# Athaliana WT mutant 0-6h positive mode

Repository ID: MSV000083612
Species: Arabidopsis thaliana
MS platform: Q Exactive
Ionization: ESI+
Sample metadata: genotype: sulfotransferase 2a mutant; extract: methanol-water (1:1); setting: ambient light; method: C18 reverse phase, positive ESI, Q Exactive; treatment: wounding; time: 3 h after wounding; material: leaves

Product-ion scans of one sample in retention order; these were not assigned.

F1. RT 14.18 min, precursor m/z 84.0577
(56.050 100)
(84.056 72)
(57.034 6)
(55.911 3)

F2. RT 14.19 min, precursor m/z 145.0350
(121.966 100)
(62.930 96)
(122.019 49)
(97.008 20)
(93.037 12)
(103.956 8)
(145.035 8)
(78.998 8)
(60.987 6)
(75.027 4)
(120.024 4)
(104.009 2)
(99.004 2)
(80.940 2)
(116.053 2)
(131.918 1)
(98.049 1)
(69.999 1)

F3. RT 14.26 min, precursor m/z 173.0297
(122.019 100)
(150.014 84)
(99.004 50)
(132.004 19)
(173.030 18)
(145.035 12)
(97.008 11)
(78.998 10)
(90.904 7)
(80.993 7)
(60.987 6)
(104.009 4)
(149.940 3)
(120.024 2)
(131.086 2)
(131.930 2)
(126.998 2)
(128.951 1)
(91.055 1)
(100.025 1)
(76.022 1)
(103.033 1)

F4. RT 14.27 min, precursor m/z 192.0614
(128.019 100)
(100.025 43)
(105.004 35)
(86.993 30)
(151.035 24)
(146.030 17)
(68.983 17)
(82.014 13)
(110.009 13)
(118.035 10)
(68.943 8)
(123.040 8)
(123.014 5)
(169.045 3)
(123.964 2)
(108.904 2)
(118.984 2)
(169.034 2)
(91.054 2)
(68.953 2)
(83.024 2)
(98.130 2)
(71.988 2)
(146.832 2)
(80.931 2)
(57.943 1)
(153.975 1)

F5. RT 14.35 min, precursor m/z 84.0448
(84.045 100)
(56.050 17)
(57.034 1)
(81.096 1)
(72.011 1)

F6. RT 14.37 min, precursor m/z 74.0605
(74.061 100)
(56.050 19)
(57.034 2)
(53.046 1)

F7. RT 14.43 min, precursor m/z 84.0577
(56.050 100)
(84.056 80)
(57.053 5)
(67.030 3)

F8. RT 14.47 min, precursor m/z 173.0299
(122.019 100)
(150.014 76)
(99.004 47)
(132.004 19)
(97.008 18)
(173.030 15)
(145.035 13)
(90.904 10)
(78.998 7)
(60.987 6)
(80.993 6)
(104.009 6)
(149.940 4)
(131.086 3)
(100.025 2)
(145.101 2)
(117.014 2)
(131.930 2)
(91.055 2)
(93.037 2)
(73.048 2)
(75.027 1)
(50.915 1)
(66.883 1)
(58.951 1)
(50.971 1)
(118.035 1)

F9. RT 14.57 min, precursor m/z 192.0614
(128.019 100)
(100.025 41)
(105.004 32)
(86.993 30)
(68.983 22)
(151.035 18)
(146.030 17)
(82.014 17)
(118.035 11)
(68.943 11)
(110.009 8)
(68.953 4)
(123.040 4)
(123.014 3)
(123.965 3)
(119.049 2)
(108.904 2)
(133.065 2)
(110.072 2)
(141.959 2)
(117.951 2)
(69.070 2)
(169.035 2)
(66.020 2)
(56.965 2)
(160.159 1)
(147.076 1)
(75.945 1)

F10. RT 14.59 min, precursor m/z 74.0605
(74.061 100)
(56.050 20)
(57.034 2)
(60.972 1)

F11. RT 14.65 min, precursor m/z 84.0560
(56.050 100)
(84.056 77)
(57.034 8)
(57.053 6)
(65.932 3)

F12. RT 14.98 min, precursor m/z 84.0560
(56.050 100)
(84.056 79)
(57.053 17)
(77.974 4)

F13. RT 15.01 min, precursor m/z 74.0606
(74.061 100)
(56.050 26)
(57.034 2)

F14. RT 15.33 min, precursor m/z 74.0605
(74.061 100)
(56.050 25)
(57.034 2)

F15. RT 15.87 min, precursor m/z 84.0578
(56.050 100)
(57.053 30)
(73.006 3)
(78.972 3)
(75.975 2)

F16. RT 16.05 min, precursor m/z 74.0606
(74.061 100)
(56.050 31)
(57.034 2)

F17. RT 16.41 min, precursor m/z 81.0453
(81.045 100)
(54.035 100)
(53.998 17)
(79.055 6)

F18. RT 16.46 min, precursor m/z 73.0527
(73.053 100)
(58.029 79)
(56.050 79)
(56.058 14)
(64.479 11)
(56.267 11)
(59.723 10)
(52.738 10)

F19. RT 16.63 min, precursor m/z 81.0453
(81.045 100)
(54.034 91)
(53.998 19)
(79.055 3)

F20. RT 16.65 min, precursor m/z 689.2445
(571.218 100)
(629.224 60)
(630.227 54)
(399.144 28)
(413.161 27)
(602.236 27)
(398.137 25)
(455.171 22)
(427.176 22)
(412.153 21)
(397.130 16)
(527.156 15)
(384.121 15)
(657.219 14)
(483.167 14)
(411.146 13)
(400.150 13)
(428.181 11)
(385.127 10)
(427.141 10)
(456.175 9)
(539.192 9)
(441.155 9)
(543.224 8)
(383.113 8)
(426.168 8)
(442.163 8)
(425.160 8)

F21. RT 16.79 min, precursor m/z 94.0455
(71.030 100)
(62.024 21)
(94.046 9)
(80.035 6)
(52.019 3)
(82.014 2)
(53.027 2)
(67.055 2)
(53.019 2)
(54.035 2)
(66.035 1)
(67.030 1)

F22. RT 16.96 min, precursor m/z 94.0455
(71.030 100)
(62.024 21)
(52.019 8)
(53.027 6)
(94.045 5)
(54.035 5)
(80.035 5)
(70.029 4)
(67.055 3)
(66.035 3)
(78.109 3)
(63.023 2)
(68.970 2)
(74.933 2)
(52.031 2)

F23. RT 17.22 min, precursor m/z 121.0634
(81.045 100)
(121.064 38)
(106.040 4)
(94.065 4)
(80.037 4)
(54.034 4)
(80.050 3)
(67.030 3)
(94.053 2)
(106.053 2)
(94.040 2)
(93.045 2)
(95.049 2)
(119.060 1)
(52.019 1)
(53.027 1)
(53.039 1)
(79.055 1)

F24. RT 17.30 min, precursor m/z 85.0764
(85.077 100)
(68.050 13)
(58.066 6)
(77.945 3)
(70.987 2)

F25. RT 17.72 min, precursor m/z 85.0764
(85.077 100)
(68.050 19)
(58.066 10)
(56.050 3)

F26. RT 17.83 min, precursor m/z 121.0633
(81.045 100)
(121.064 41)
(106.040 5)
(94.066 4)
(54.034 4)
(80.050 4)
(80.037 3)
(94.053 2)
(93.045 2)
(94.040 2)
(67.030 2)
(106.053 2)
(53.039 2)
(79.030 1)
(104.050 1)
(95.061 1)
(52.019 1)
(53.027 1)

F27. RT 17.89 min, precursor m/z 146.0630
(55.055 100)
(61.011 49)
(87.027 34)
(111.079 34)
(82.066 33)
(146.063 33)
(101.042 27)
(98.060 22)
(65.006 22)
(119.060 21)
(110.072 13)
(118.065 13)
(81.034 10)
(105.045 9)
(75.027 9)
(78.034 8)
(129.037 8)
(58.996 6)
(106.053 6)
(67.055 5)
(91.055 5)
(54.035 5)
(70.066 5)
(92.050 4)
(104.027 4)
(53.039 4)
(77.016 3)
(72.081 3)

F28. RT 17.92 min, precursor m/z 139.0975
(139.098 100)
(122.071 49)
(97.076 36)
(97.064 30)
(56.050 26)
(95.061 25)
(70.066 23)
(96.081 22)
(81.045 21)
(96.056 20)
(98.072 17)
(124.051 16)
(122.097 15)
(83.061 14)
(94.065 14)
(112.087 13)
(68.050 13)
(57.045 12)
(110.072 12)
(111.092 12)
(69.045 11)
(54.034 10)
(72.081 10)
(80.050 10)
(55.055 10)
(79.055 9)
(81.058 9)
(122.079 9)

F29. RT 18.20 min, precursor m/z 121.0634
(81.045 100)
(121.064 44)
(94.066 5)
(106.040 5)
(80.050 4)
(80.037 4)
(54.035 3)
(106.053 3)
(93.045 2)
(52.019 2)
(94.053 2)
(53.039 2)
(67.030 2)
(94.040 2)
(105.045 2)
(53.027 2)
(79.030 1)
(95.061 1)

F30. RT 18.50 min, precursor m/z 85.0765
(85.077 100)
(68.050 24)
(58.066 14)
(56.050 3)
(58.922 3)

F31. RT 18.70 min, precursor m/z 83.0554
(57.054 100)
(56.050 71)
(67.030 3)

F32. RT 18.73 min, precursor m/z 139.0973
(139.098 100)
(122.071 51)
(97.076 43)
(97.064 30)
(56.050 27)
(70.066 24)
(81.045 22)
(96.081 20)
(98.072 19)
(96.056 19)
(95.061 17)
(83.061 17)
(55.055 15)
(72.081 15)
(80.050 14)
(112.087 14)
(57.045 13)
(69.045 12)
(68.050 12)
(54.035 12)
(94.066 11)
(124.051 10)
(111.092 10)
(110.072 9)
(98.097 9)
(98.080 9)
(122.097 8)
(56.943 8)

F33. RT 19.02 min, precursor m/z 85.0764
(85.077 100)
(68.050 21)
(58.066 15)
(56.050 4)

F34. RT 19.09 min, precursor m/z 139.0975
(139.098 100)
(122.071 57)
(97.076 40)
(56.050 24)
(70.066 22)
(81.045 20)
(98.072 20)
(97.064 19)
(95.061 19)
(96.081 17)
(96.056 16)
(72.081 15)
(112.087 13)
(55.055 12)
(122.097 12)
(111.092 12)
(80.050 11)
(69.045 10)
(54.035 10)
(83.061 10)
(94.065 9)
(57.045 9)
(122.079 9)
(98.080 8)
(71.061 7)
(110.072 7)
(57.053 7)
(68.050 7)

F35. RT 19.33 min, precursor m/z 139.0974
(139.098 100)
(122.071 54)
(97.076 35)
(70.066 20)
(81.045 20)
(56.050 20)
(98.072 19)
(95.061 17)
(97.064 16)
(112.087 14)
(83.061 14)
(96.056 14)
(96.081 14)
(72.081 13)
(80.050 12)
(111.092 12)
(122.079 11)
(55.055 10)
(57.045 10)
(54.035 10)
(113.964 9)
(56.943 9)
(124.051 9)
(110.072 9)
(71.061 9)
(72.938 9)
(98.080 9)
(69.045 8)

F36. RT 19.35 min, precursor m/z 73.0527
(56.050 100)
(58.029 32)
(73.053 24)
(56.022 4)
(58.061 3)
(54.034 2)
(55.042 2)
(64.082 1)
(52.939 1)

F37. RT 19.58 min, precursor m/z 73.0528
(56.050 100)
(58.029 21)
(73.053 17)
(58.061 3)
(55.042 2)
(54.035 1)
(57.058 1)
(56.022 1)

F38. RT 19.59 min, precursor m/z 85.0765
(85.077 100)
(68.050 22)
(58.066 16)
(57.045 3)

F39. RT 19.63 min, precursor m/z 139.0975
(139.098 100)
(122.071 66)
(97.076 36)
(81.045 30)
(56.050 28)
(70.066 25)
(98.072 22)
(95.061 21)
(97.064 21)
(96.081 20)
(72.081 16)
(80.050 15)
(112.087 14)
(54.034 13)
(55.055 12)
(96.056 12)
(57.045 12)
(111.092 12)
(83.061 12)
(122.079 11)
(69.045 11)
(68.050 11)
(107.061 10)
(71.061 10)
(98.080 10)
(122.096 10)
(66.034 9)
(124.051 8)

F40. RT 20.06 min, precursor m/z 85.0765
(85.077 100)
(68.050 19)
(58.066 13)
(64.996 2)

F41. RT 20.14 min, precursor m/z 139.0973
(139.098 100)
(122.071 63)
(97.076 33)
(56.050 25)
(81.045 24)
(70.066 22)
(97.064 19)
(95.061 18)
(98.072 18)
(96.081 15)
(72.081 13)
(80.050 13)
(111.092 12)
(112.087 12)
(107.061 12)
(122.097 11)
(96.056 11)
(55.055 11)
(54.034 10)
(122.080 10)
(68.050 9)
(113.964 9)
(56.943 9)
(98.097 9)
(83.061 9)
(57.045 9)
(57.054 8)
(69.045 8)

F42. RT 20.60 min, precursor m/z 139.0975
(139.098 100)
(122.071 66)
(97.076 41)
(56.050 28)
(70.066 25)
(81.045 22)
(96.081 20)
(95.061 19)
(98.072 17)
(97.064 16)
(80.050 14)
(66.034 14)
(107.061 13)
(112.087 13)
(111.092 13)
(55.055 12)
(54.034 11)
(122.079 11)
(122.096 11)
(96.056 11)
(72.081 10)
(69.045 10)
(83.061 10)
(98.080 9)
(98.097 9)
(113.964 9)
(94.065 9)
(57.045 8)

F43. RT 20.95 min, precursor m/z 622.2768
(563.265 100)
(475.212 74)
(622.278 72)
(535.234 56)
(503.208 34)
(447.181 33)
(461.196 27)
(607.255 23)
(447.217 23)
(417.170 22)
(562.256 22)
(476.220 20)
(547.234 17)
(389.175 17)
(403.155 16)
(445.165 16)
(477.228 14)
(375.160 13)
(431.186 13)
(534.262 12)
(579.260 12)
(418.178 11)
(459.181 11)
(433.202 11)
(446.173 10)
(431.150 10)
(460.189 9)
(403.190 9)

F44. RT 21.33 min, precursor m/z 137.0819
(137.082 100)
(110.072 28)
(96.056 27)
(95.061 27)
(69.045 19)
(81.045 19)
(68.050 16)
(97.064 15)
(110.080 14)
(54.035 10)
(97.072 9)
(96.069 9)
(109.076 7)
(96.064 6)
(70.066 6)
(67.030 6)
(120.056 5)
(55.030 4)
(93.045 4)
(69.053 4)
(55.042 4)
(83.061 3)
(122.059 3)
(122.071 3)
(84.056 3)
(56.050 3)
(82.066 3)
(120.068 3)

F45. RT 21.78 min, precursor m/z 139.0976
(139.098 100)
(122.071 70)
(97.076 43)
(56.050 33)
(81.045 29)
(70.066 26)
(95.061 22)
(107.061 22)
(98.072 20)
(97.064 19)
(55.055 17)
(66.034 17)
(72.081 15)
(54.034 14)
(122.097 14)
(96.081 13)
(72.938 13)
(122.079 13)
(83.061 12)
(69.045 12)
(112.087 12)
(98.080 11)
(111.092 11)
(57.045 11)
(113.964 10)
(80.050 10)
(56.943 9)
(57.054 9)

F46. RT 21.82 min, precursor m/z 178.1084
(178.109 100)
(136.087 75)
(137.082 72)
(95.061 54)
(110.072 53)
(68.050 27)
(161.082 26)
(54.034 23)
(96.056 21)
(83.061 18)
(69.045 17)
(135.066 17)
(81.045 16)
(109.076 16)
(120.056 16)
(122.071 16)
(136.074 15)
(108.056 15)
(137.090 14)
(112.087 12)
(96.064 11)
(67.030 10)
(111.079 10)
(70.066 10)
(96.069 10)
(93.045 9)
(151.098 9)
(134.071 8)

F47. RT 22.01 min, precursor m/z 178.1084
(178.109 100)
(136.087 74)
(137.082 71)
(95.061 58)
(110.072 53)
(68.050 36)
(161.082 33)
(54.035 29)
(96.056 25)
(83.061 21)
(122.071 19)
(69.045 18)
(135.067 17)
(137.090 17)
(81.045 17)
(109.076 16)
(108.056 16)
(120.056 14)
(136.074 13)
(96.064 12)
(111.079 12)
(112.087 11)
(67.030 11)
(55.038 10)
(151.098 9)
(93.045 9)
(70.066 9)
(96.069 9)

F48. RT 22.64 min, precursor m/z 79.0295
(52.019 100)
(79.030 12)
(53.003 3)
(66.034 2)

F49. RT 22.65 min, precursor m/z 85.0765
(85.077 100)
(68.050 27)
(58.066 21)
(56.050 2)
(57.051 1)

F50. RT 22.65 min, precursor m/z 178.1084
(178.109 100)
(137.082 82)
(136.087 80)
(110.072 60)
(95.061 60)
(68.050 33)
(161.082 26)
(96.056 21)
(120.056 19)
(69.045 18)
(54.034 18)
(83.061 16)
(109.076 16)
(112.087 15)
(135.066 15)
(81.045 13)
(67.030 13)
(70.066 11)
(122.071 11)
(108.056 11)
(151.098 11)
(111.079 11)
(84.056 9)
(96.069 9)
(134.071 9)
(138.090 9)
(93.045 9)
(96.064 8)

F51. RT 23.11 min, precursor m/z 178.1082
(178.109 100)
(136.087 75)
(137.082 65)
(95.061 57)
(110.072 56)
(68.050 28)
(161.082 21)
(96.056 20)
(54.034 17)
(69.045 15)
(109.076 15)
(120.056 15)
(81.045 13)
(122.071 13)
(112.087 11)
(83.061 11)
(135.067 11)
(96.069 11)
(108.056 11)
(67.030 10)
(111.079 10)
(93.045 10)
(70.066 10)
(96.064 9)
(137.090 9)
(84.056 9)
(151.098 8)
(134.071 8)
